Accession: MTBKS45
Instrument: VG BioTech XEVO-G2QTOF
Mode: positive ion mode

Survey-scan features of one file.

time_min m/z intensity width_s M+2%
2.08 221.093 4.3e2 2 -
2.08 153.044 2.9e2 2 -
2.09 163.058 2.7e2 1 -
2.09 111.019 3.5e2 2 -
2.09 158.002 3.3e2 1 -
2.10 145.051 4.8e2 1 -
2.11 144.047 6.3e2 2 -
2.11 538.119 3.9e2 1 -
2.11 286.138 3.1e2 1 -
2.11 196.063 2.9e2 1 -
2.12 110.021 3.0e2 1 -
2.12 111.021 3.2e2 1 -
2.13 182.985 4.0e2 2 -
2.13 158.003 3.4e2 2 -
2.13 130.967 3.5e2 2 -
2.14 538.131 3.5e2 2 -
2.14 175.116 3.1e2 1 -
2.14 112.016 2.8e2 1 -
2.15 141.958 5.0e2 7 -
2.15 178.129 2.8e2 1 -
2.15 263.088 3.3e2 1 -
2.15 196.066 3.2e2 1 -
2.16 181.064 3.9e2 1 -
2.16 130.050 3.1e2 3 -
2.17 196.064 2.8e2 1 -
2.17 324.096 3.2e2 2 -
2.18 227.076 3.8e2 1 -
2.18 111.019 2.9e2 1 -
2.18 186.957 5.8e2 4 -
2.19 110.020 2.9e2 1 -
2.19 197.080 3.0e2 1 -
2.20 128.951 2.7e2 1 -
2.21 196.062 2.7e2 2 -
2.21 130.967 4.2e2 1 -
2.22 263.090 3.0e2 1 -
2.22 192.066 3.8e2 2 -
2.22 158.004 3.3e2 2 -
2.22 175.118 2.8e2 3 -
2.23 302.124 3.4e2 1 -
2.23 224.074 3.2e2 1 -
